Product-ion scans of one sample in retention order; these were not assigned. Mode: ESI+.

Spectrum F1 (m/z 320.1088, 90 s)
(45.0373, 100%);(68.0515, 71%);(74.0220, 53%);(74.0659, 7%);(76.0220, 42%);(84.0413, 85%);(86.0930, 15%);(88.0358, 17%);(89.0600, 42%);(102.0551, 44%);
(107.0737, 8%);(114.0559, 26%);(116.0157, 28%);(125.1596, 6%);(131.0513, 60%);(142.0504, 42%);(142.1283, 6%);(150.1041, 8%);(174.1918, 8%);(191.0412, 23%);
(215.1691, 17%)

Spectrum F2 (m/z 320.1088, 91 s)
(45.0338, 18%);(45.0527, 5%);(61.0170, 17%);(68.0475, 19%);(71.0857, 71%);(76.0200, 17%);(84.0503, 34%);(86.0930, 54%);(89.0629, 11%);(114.0522, 40%);
(114.1542, 4%);(142.0456, 41%);(142.1127, 4%);(162.0201, 100%);(162.1092, 5%);(162.1362, 6%);(169.0860, 29%);(179.0494, 11%);(191.0487, 43%);(205.0431, 21%)

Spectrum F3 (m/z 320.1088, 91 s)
(45.0340, 32%);(45.0554, 7%);(71.0875, 49%);(74.0597, 19%);(74.0878, 5%);(76.0277, 20%);(76.0592, 6%);(77.0380, 11%);(88.0231, 71%);(102.0557, 22%);
(104.0496, 10%);(107.0720, 42%);(114.0541, 100%);(114.1542, 4%);(115.0515, 8%);(115.0725, 5%);(116.0140, 35%);(128.0719, 22%);(144.0155, 20%);(148.0569, 41%);
(148.1155, 5%);(156.0737, 28%);(158.0796, 24%);(159.1045, 11%);(162.0244, 16%);(191.0471, 17%);(201.1247, 25%);(220.1033, 5%)

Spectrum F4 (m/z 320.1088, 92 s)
(41.0370, 20%);(43.0552, 16%);(45.0359, 47%);(58.9947, 7%);(76.0381, 57%);(78.0745, 8%);(80.9574, 3%);(84.0457, 80%);(84.1189, 4%);(85.1004, 33%);
(86.9908, 35%);(88.0225, 57%);(88.0528, 13%);(114.0546, 68%);(116.0249, 16%);(130.0415, 9%);(142.0477, 38%);(142.1615, 23%);(144.0104, 18%);(144.0401, 7%);
(162.0244, 100%);(191.0449, 18%);(191.0841, 3%);(222.0492, 22%);(226.0797, 6%);(226.1503, 4%)

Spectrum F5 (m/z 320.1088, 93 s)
(45.0347, 28%);(57.0701, 27%);(76.0343, 62%);(76.1020, 5%);(84.0444, 36%);(88.0248, 100%);(88.1099, 5%);(89.0288, 15%);(96.0408, 13%);(100.1112, 15%);
(113.0345, 10%);(113.0752, 3%);(114.0545, 54%);(114.1059, 6%);(115.0066, 3%);(116.0193, 16%);(142.0497, 59%);(144.0673, 8%);(144.1029, 3%);(145.0417, 15%);
(162.0155, 20%);(163.0535, 7%);(163.0898, 3%);(171.9145, 6%);(179.0459, 27%);(191.0484, 35%);(265.9940, 2%);(318.2839, 5%)

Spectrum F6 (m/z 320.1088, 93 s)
(58.9954, 15%);(59.9788, 8%);(76.0245, 16%);(84.0446, 40%);(84.1148, 2%);(88.0241, 100%);(88.1088, 5%);(96.0347, 10%);(104.0592, 15%);(114.0557, 75%);
(116.0180, 4%);(124.0036, 5%);(125.0966, 2%);(138.0907, 3%);(142.0521, 38%);(142.1551, 2%);(144.0141, 14%);(145.0661, 4%);(158.0759, 4%);(162.0222, 14%);
(191.0511, 18%)

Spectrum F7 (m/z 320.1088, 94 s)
(42.0306, 2%);(58.9949, 3%);(61.0130, 13%);(68.0530, 39%);(76.0171, 13%);(76.0336, 10%);(76.0656, 2%);(76.0982, 4%);(84.0442, 71%);(84.1053, 3%);
(86.9908, 5%);(88.0231, 100%);(88.1063, 4%);(114.0558, 89%);(114.1529, 4%);(116.0167, 35%);(116.0860, 4%);(142.0486, 35%);(144.0123, 6%);(162.0184, 40%);
(162.1314, 2%);(167.0847, 2%);(174.0197, 24%);(179.0573, 4%);(191.0479, 7%)

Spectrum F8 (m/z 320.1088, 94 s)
(45.0328, 11%);(68.0534, 41%);(74.0604, 4%);(76.0241, 84%);(76.1048, 5%);(77.0594, 3%);(84.0471, 29%);(85.0441, 15%);(86.1223, 3%);(86.9930, 26%);
(87.0580, 3%);(88.0225, 100%);(88.1063, 8%);(102.0510, 28%);(102.1150, 4%);(114.0592, 92%);(114.1552, 4%);(116.0187, 24%);(116.0621, 5%);(142.0517, 64%);
(142.1355, 4%);(144.0079, 44%);(151.1008, 8%);(157.0762, 9%);(162.0288, 26%);(175.0703, 6%);(191.0452, 30%);(262.1407, 7%)

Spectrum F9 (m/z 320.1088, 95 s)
(68.0525, 23%);(73.0152, 6%);(76.0392, 16%);(84.0442, 17%);(88.0216, 100%);(88.1075, 4%);(96.0437, 5%);(100.1120, 17%);(101.1106, 5%);(102.0537, 4%);
(105.0356, 12%);(114.0562, 56%);(114.1551, 4%);(116.0144, 15%);(130.0461, 11%);(142.0510, 24%);(144.0135, 15%);(146.0224, 4%);(162.0192, 24%);(174.0203, 27%);
(174.1232, 2%);(175.0253, 3%);(179.0504, 15%);(191.0511, 23%);(191.7805, 2%);(193.0040, 2%);(240.1045, 2%)

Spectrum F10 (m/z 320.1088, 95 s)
(45.0395, 17%);(57.0700, 17%);(58.9970, 9%);(68.0489, 12%);(76.0271, 64%);(76.1016, 3%);(84.0462, 33%);(88.0225, 86%);(88.0862, 4%);(88.1080, 3%);
(90.0557, 4%);(114.0538, 100%);(114.1261, 5%);(114.1535, 3%);(116.0202, 13%);(142.0530, 39%);(142.1324, 3%);(144.0111, 50%);(144.1216, 2%);(146.0366, 2%);
(146.9221, 3%);(162.0214, 32%);(162.0818, 3%);(179.0469, 16%);(179.9293, 3%);(191.0688, 11%)

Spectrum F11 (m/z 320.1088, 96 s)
(45.0321, 3%);(71.0892, 14%);(76.0246, 29%);(84.0448, 19%);(88.0228, 100%);(88.1055, 7%);(100.1110, 6%);(114.0551, 82%);(121.0540, 4%);(130.0526, 5%);
(142.0499, 47%);(145.0352, 6%);(146.0196, 3%);(148.0602, 14%);(156.0780, 6%);(162.0257, 12%);(174.0203, 8%);(179.0512, 19%);(191.0472, 10%);(217.0344, 6%)

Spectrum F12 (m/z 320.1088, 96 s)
(58.9994, 4%);(68.0499, 15%);(69.0537, 6%);(75.0407, 19%);(75.0863, 3%);(76.0265, 100%);(76.0855, 4%);(76.1031, 7%);(77.0150, 18%);(84.0461, 62%);
(88.0242, 66%);(89.0193, 2%);(114.0538, 72%);(114.1518, 4%);(116.0149, 32%);(140.0665, 18%);(142.0513, 29%);(142.1144, 3%);(142.1627, 2%);(144.0048, 10%);
(162.0176, 22%);(174.0159, 13%);(174.0627, 3%);(179.0546, 4%);(181.0399, 4%);(185.0742, 7%);(191.0509, 18%);(191.1332, 3%)

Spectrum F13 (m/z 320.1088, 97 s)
(76.0387, 52%);(76.0984, 3%);(81.0704, 6%);(81.0939, 3%);(84.0452, 32%);(84.0821, 10%);(88.0217, 100%);(88.0842, 4%);(88.1073, 5%);(114.0521, 28%);
(142.0469, 54%);(142.0830, 22%);(142.1496, 2%);(144.0087, 9%);(144.0435, 3%);(144.0761, 2%);(155.0411, 7%);(159.0968, 6%);(162.0231, 35%);(162.1456, 3%);
(174.0206, 15%);(191.0461, 19%);(203.1025, 11%);(262.1248, 13%);(262.1985, 2%);(285.0573, 5%)

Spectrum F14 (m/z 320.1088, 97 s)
(43.0560, 21%);(68.0491, 14%);(76.0253, 100%);(76.1048, 6%);(84.0399, 20%);(84.0612, 3%);(84.1023, 2%);(86.1042, 5%);(114.0558, 88%);(114.1543, 4%);
(123.1244, 4%);(137.0640, 8%);(142.0501, 66%);(142.1603, 5%);(162.0132, 11%);(163.0239, 11%);(169.1058, 13%);(169.1352, 4%);(174.0273, 8%);(179.0434, 27%);
(179.0860, 4%)

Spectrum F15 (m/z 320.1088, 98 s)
(52.9993, 7%);(56.0575, 14%);(68.0497, 39%);(68.0817, 12%);(75.9666, 12%);(76.0321, 100%);(76.0999, 5%);(84.0408, 36%);(84.1138, 5%);(86.9886, 30%);
(88.0265, 28%);(109.1030, 11%);(111.0500, 56%);(114.0552, 59%);(114.1482, 8%);(116.0266, 16%);(142.0566, 33%);(155.0892, 7%);(165.8408, 6%);(176.0715, 62%);
(179.0467, 17%);(191.0482, 20%)

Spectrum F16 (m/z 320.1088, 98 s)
(54.0375, 3%);(60.0468, 31%);(69.0713, 17%);(76.0293, 18%);(76.8994, 6%);(85.1050, 19%);(88.0213, 100%);(88.1072, 6%);(91.0580, 14%);(96.0508, 40%);
(96.0980, 5%);(109.1005, 40%);(111.0367, 6%);(142.0531, 20%);(144.0136, 15%);(162.0220, 56%);(162.0922, 4%);(162.1386, 3%);(179.0503, 23%);(184.0826, 28%);
(191.0335, 21%)

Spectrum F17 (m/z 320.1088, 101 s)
(45.0356, 30%);(57.0708, 100%);(69.0742, 13%);(76.0238, 39%);(86.1008, 21%);(88.0268, 15%);(89.0611, 37%);(89.0911, 8%);(91.0011, 4%);(107.0858, 14%);
(129.0912, 42%);(129.1474, 8%);(137.0767, 18%);(151.0954, 5%);(151.9795, 3%);(182.0624, 14%);(185.1253, 46%);(191.0457, 4%);(198.0483, 4%);(259.1529, 4%);
(294.3312, 4%)

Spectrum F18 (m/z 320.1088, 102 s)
(43.0503, 15%);(43.0705, 4%);(45.0340, 27%);(46.9864, 4%);(57.0726, 28%);(71.0902, 14%);(75.9623, 4%);(76.0178, 25%);(89.0618, 100%);(89.1087, 13%);
(90.8757, 6%);(96.0517, 29%);(97.0263, 15%);(107.0499, 13%);(135.1127, 22%);(152.0583, 16%);(162.8386, 6%);(245.9085, 5%);(258.2044, 9%);(291.0378, 17%);
(291.0764, 6%)

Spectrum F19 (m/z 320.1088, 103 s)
(45.0344, 31%);(46.0392, 16%);(57.0742, 40%);(58.0717, 13%);(71.0899, 100%);(71.8789, 5%);(83.0833, 13%);(83.1111, 4%);(85.1037, 39%);(86.1023, 23%);
(89.0552, 12%);(95.0856, 29%);(127.0635, 19%);(134.0879, 38%);(136.0820, 6%);(136.1054, 6%);(144.1589, 3%);(145.0992, 17%);(152.0588, 5%);(207.0942, 14%);
(296.8534, 3%)

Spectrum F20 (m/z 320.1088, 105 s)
(45.0351, 49%);(45.0616, 6%);(46.0351, 25%);(71.0831, 50%);(72.0842, 73%);(84.0439, 25%);(85.1037, 100%);(107.0735, 98%);(114.0584, 33%);(116.0128, 21%);
(116.0365, 9%);(174.0362, 54%);(179.0671, 7%);(218.7678, 8%);(269.7513, 9%);(277.2686, 24%)

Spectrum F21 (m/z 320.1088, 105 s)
(45.0352, 51%);(46.0655, 44%);(57.0718, 61%);(61.0109, 40%);(81.0317, 6%);(86.0881, 6%);(89.0617, 100%);(100.1104, 66%);(124.0020, 21%);(124.0289, 7%);
(139.0727, 9%);(155.0867, 10%);(156.0858, 49%);(156.1276, 14%);(179.1024, 15%);(187.0029, 11%);(203.0633, 14%);(226.2564, 6%);(266.8780, 6%);(313.0207, 7%)

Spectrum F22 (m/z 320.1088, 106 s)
(45.0549, 5%);(57.0707, 30%);(71.0844, 32%);(85.1014, 21%);(89.0591, 100%);(95.0860, 10%);(109.1091, 3%);(130.0153, 13%);(135.1170, 8%);(147.0788, 26%);
(220.1404, 18%);(220.2126, 3%);(302.1888, 9%)

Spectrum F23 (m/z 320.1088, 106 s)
(43.0534, 28%);(45.0333, 100%);(57.0720, 56%);(86.0907, 9%);(89.0639, 35%);(134.9552, 4%);(134.9961, 6%);(201.1090, 10%);(201.2202, 4%);(201.2429, 4%);
(229.1205, 7%);(267.9344, 4%)

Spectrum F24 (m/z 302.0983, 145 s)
(86.0974, 100%);(102.0905, 37%);(114.0935, 18%);(167.0235, 9%)

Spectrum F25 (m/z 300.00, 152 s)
(55.0558, 50%);(57.0704, 25%);(69.0694, 69%);(71.0897, 29%);(83.0530, 27%);(85.1008, 40%);(97.1029, 100%);(101.0563, 32%);(107.0840, 28%);(107.1155, 7%);
(123.1156, 45%);(161.0849, 6%);(163.1414, 8%);(175.1461, 43%);(184.0733, 21%);(185.0842, 9%);(225.0958, 7%);(249.1920, 47%);(255.1981, 8%);(296.0738, 12%);
(296.1225, 6%)

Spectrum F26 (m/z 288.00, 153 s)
(56.0064, 4%);(70.0639, 33%);(120.0956, 20%);(129.0955, 19%);(144.1019, 100%);(144.1589, 12%);(145.1063, 70%);(155.0752, 9%);(214.7689, 6%);(227.1877, 7%)

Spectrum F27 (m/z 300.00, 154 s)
(59.0460, 45%);(59.0837, 8%);(67.0559, 33%);(84.0453, 19%);(95.0829, 100%);(103.0367, 12%);(103.0807, 9%);(127.0748, 20%);(133.0938, 30%);(135.0802, 51%);
(135.1155, 12%);(165.9689, 13%);(177.1568, 24%);(185.1575, 10%);(202.1581, 37%);(212.1970, 7%);(212.9503, 8%);(213.0531, 5%);(269.0815, 11%);(277.2026, 15%)

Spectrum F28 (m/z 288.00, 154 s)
(48.9514, 2%);(60.0819, 6%);(144.1005, 100%);(145.1075, 97%);(145.1746, 11%)

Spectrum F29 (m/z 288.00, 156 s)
(59.0728, 4%);(71.0900, 11%);(72.0846, 10%);(86.0958, 12%);(144.1029, 100%);(145.0999, 37%)

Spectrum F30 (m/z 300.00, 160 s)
(57.0683, 10%);(57.0830, 8%);(71.0500, 5%);(84.0439, 39%);(95.0879, 100%);(111.1145, 20%);(111.1465, 5%);(117.0900, 26%);(144.0890, 64%);(184.0421, 10%);
(191.0413, 11%);(191.0692, 7%);(224.1986, 28%);(259.0304, 10%);(265.2186, 13%);(279.1408, 5%);(279.2356, 8%);(280.2720, 17%);(296.2213, 36%)

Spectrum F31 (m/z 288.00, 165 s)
(58.0670, 13%);(69.0707, 3%);(84.0801, 5%);(144.1023, 100%);(145.1054, 66%)

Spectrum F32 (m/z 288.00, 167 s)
(58.0664, 8%);(59.0699, 3%);(84.0789, 10%);(144.1021, 100%);(145.1056, 47%)

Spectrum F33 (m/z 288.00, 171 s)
(58.0658, 10%);(62.0641, 8%);(84.0774, 3%);(85.0765, 4%);(121.1028, 3%);(144.1017, 100%);(144.8317, 4%);(145.1059, 60%)

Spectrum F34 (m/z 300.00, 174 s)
(57.0362, 29%);(57.0703, 26%);(59.0599, 43%);(69.0699, 100%);(71.0833, 98%);(73.0307, 34%);(79.0536, 50%);(83.0869, 70%);(88.0191, 56%);(97.0988, 30%);
(125.1209, 42%);(135.1079, 41%);(144.1028, 11%);(146.0882, 53%);(161.0907, 97%);(161.2068, 8%);(170.1640, 64%);(170.2202, 9%);(202.1758, 60%);(215.1368, 31%);
(227.0662, 25%);(237.0382, 38%);(251.1853, 24%);(270.1988, 92%);(270.2916, 10%)

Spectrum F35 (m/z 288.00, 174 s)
(58.0665, 15%);(144.1013, 100%);(144.1808, 4%);(145.1054, 36%)

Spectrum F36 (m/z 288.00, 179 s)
(84.0760, 15%);(98.0944, 4%);(144.1035, 100%);(144.8929, 4%);(145.1061, 60%);(189.1525, 2%);(224.1969, 14%);(270.2099, 18%)

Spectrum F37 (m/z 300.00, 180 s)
(55.0504, 20%);(57.0657, 9%);(58.0138, 6%);(83.0517, 43%);(83.0870, 81%);(88.0772, 73%);(88.1252, 12%);(89.0876, 9%);(97.0271, 52%);(98.1023, 32%);
(144.1039, 52%);(151.1445, 22%);(163.1444, 14%);(170.1287, 32%);(170.1938, 10%);(199.1083, 35%);(213.1379, 74%);(213.2180, 9%);(237.0286, 29%);(238.1477, 27%);
(258.1909, 31%);(258.2319, 8%);(268.2278, 100%);(268.2705, 48%);(271.1393, 15%);(279.1580, 7%);(296.2515, 11%)

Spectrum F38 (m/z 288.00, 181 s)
(58.0627, 14%);(85.0737, 10%);(105.0669, 4%);(137.1778, 4%);(144.1013, 100%);(145.1029, 39%);(224.2071, 8%);(234.1728, 6%)

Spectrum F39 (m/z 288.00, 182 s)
(72.0815, 20%);(116.0794, 14%);(144.1046, 100%);(144.1838, 10%);(145.1123, 17%);(147.0984, 2%);(172.0987, 17%);(210.1763, 10%);(210.2041, 8%);(252.1960, 10%)

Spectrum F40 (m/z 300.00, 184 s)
(55.0529, 66%);(69.0768, 14%);(79.0560, 38%);(91.0540, 100%);(98.0918, 94%);(101.0612, 57%);(109.1006, 45%);(153.0543, 30%);(158.1024, 77%);(182.1411, 17%);
(184.0712, 31%);(199.1453, 18%);(212.2014, 13%);(254.2399, 69%);(296.2133, 47%);(298.2335, 23%)

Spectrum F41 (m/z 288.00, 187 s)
(44.0519, 100%);(55.0557, 10%);(72.0845, 62%);(79.0594, 10%);(121.0957, 38%);(139.1123, 30%);(144.1014, 51%);(270.7290, 9%)

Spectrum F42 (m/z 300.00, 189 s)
(69.0716, 99%);(69.0973, 32%);(81.0655, 47%);(88.0199, 48%);(127.1140, 19%);(128.0349, 54%);(131.0860, 21%);(136.1052, 100%);(136.1810, 10%);(140.1429, 34%);
(145.0964, 60%);(198.1783, 13%);(215.1804, 18%);(219.2112, 79%);(252.2294, 17%);(255.2833, 15%);(268.2727, 26%);(294.2107, 99%);(298.2498, 20%)

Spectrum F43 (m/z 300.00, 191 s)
(57.0726, 48%);(85.0259, 100%);(109.1039, 47%);(117.0680, 86%);(135.1110, 12%);(147.1179, 53%);(149.0861, 14%);(162.0937, 34%);(225.1696, 38%);(226.2452, 12%);
(237.2220, 54%);(237.2651, 17%);(241.1896, 49%);(241.2647, 13%);(278.2199, 26%);(296.2156, 70%);(298.2325, 21%)

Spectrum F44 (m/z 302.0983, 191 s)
(71.0225, 6%);(81.0691, 13%);(81.1017, 6%);(86.0976, 100%);(110.0824, 9%);(146.1109, 28%);(146.1334, 21%);(163.1179, 20%);(163.1528, 9%);(227.0903, 17%)

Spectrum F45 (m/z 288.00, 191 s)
(41.0386, 10%);(55.0551, 11%);(57.0714, 19%);(69.0703, 20%);(69.0949, 8%);(72.0830, 100%);(79.0528, 18%);(79.0946, 2%);(81.0693, 13%);(82.0615, 11%);
(83.9640, 3%);(119.0841, 26%);(119.1472, 4%);(255.1911, 5%)

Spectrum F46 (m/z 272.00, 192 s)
(44.0482, 15%);(67.0545, 28%);(81.0723, 100%);(84.0815, 30%);(86.0983, 23%);(95.0827, 11%);(101.0688, 41%);(101.1285, 5%);(107.0801, 7%);(135.0770, 11%);
(135.1131, 26%);(211.1981, 17%);(226.2087, 35%)

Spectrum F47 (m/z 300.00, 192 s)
(81.0689, 91%);(81.1172, 13%);(91.0586, 60%);(93.0651, 43%);(107.0480, 55%);(107.0832, 21%);(107.1065, 9%);(109.1011, 100%);(120.0850, 26%);(127.1450, 9%);
(144.1044, 9%);(161.0985, 18%);(184.1704, 22%);(212.7894, 45%);(220.0765, 13%);(227.0655, 9%);(239.1795, 17%);(297.1470, 21%)

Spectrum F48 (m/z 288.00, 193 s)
(57.0677, 18%);(60.0865, 24%);(70.0651, 13%);(72.0833, 100%);(75.0211, 4%);(95.0850, 12%);(109.1034, 6%);(118.0833, 23%);(135.0825, 11%);(152.1314, 3%);
(227.7429, 2%);(252.1972, 4%);(270.2128, 6%)

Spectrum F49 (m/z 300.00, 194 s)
(43.0187, 85%);(69.9876, 19%);(73.0266, 97%);(81.0699, 25%);(85.0336, 23%);(104.0566, 13%);(135.0720, 51%);(140.1003, 19%);(150.1377, 31%);(151.1035, 43%);
(157.0462, 36%);(162.1014, 90%);(193.0739, 16%);(217.1578, 21%);(226.1665, 29%);(234.1881, 24%);(236.2018, 100%);(237.2207, 44%);(252.2352, 55%);(252.2839, 14%);
(256.1876, 35%);(257.2445, 50%);(260.2054, 57%);(278.2039, 55%);(280.0573, 71%);(282.0999, 18%);(296.2232, 47%);(298.2325, 38%)

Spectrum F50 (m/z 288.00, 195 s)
(43.0199, 7%);(60.0420, 3%);(72.0815, 100%);(73.0755, 3%);(81.0688, 5%);(90.0383, 21%);(90.0896, 4%);(118.0823, 14%);(129.0681, 19%);(129.1035, 3%);
(138.0910, 8%);(138.1183, 2%);(154.0843, 19%);(164.0987, 4%);(172.1198, 5%);(252.2003, 9%)

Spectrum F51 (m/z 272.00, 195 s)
(41.0393, 59%);(67.0553, 12%);(69.0734, 100%);(71.0360, 11%);(79.0552, 67%);(79.0843, 11%);(93.0689, 37%);(95.0848, 71%);(97.1038, 7%);(114.9936, 12%);
(123.1189, 25%);(126.1203, 12%);(145.1028, 18%);(145.1575, 6%);(153.1286, 45%);(210.2169, 60%);(212.2061, 7%);(226.2133, 85%);(254.2080, 24%)

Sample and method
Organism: Colostethus imbricolus
MS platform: 6520 Quadrupole Time-of-Flight LC/MS
Preparation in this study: Frog skins extracted in MeOH, dried, reconstituted in acidified MeOH/H2O (80:20), ultrasonicated, centrifuged. Agilent Zorbax SB-CN column, 30 or 20 min gradient, ACN/water with formic acid and ammonium formate, ESI positive Q-TOF 6520, m/z 20-400.
Study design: Skin extracts of the poison frog Colostethus imbricolus were analysed by LC-QTOF on an SB-CN column to test for tetrodotoxin (TTX) and its analogues, using a TTX standard as reference. Runs cover pooled skins, arm and leg sections of one frog, and TTX standards with two gradient methods.
Method: 20 min gradient
Material: skin
Project: Colostethus imbricolus - SBCN column
MassIVE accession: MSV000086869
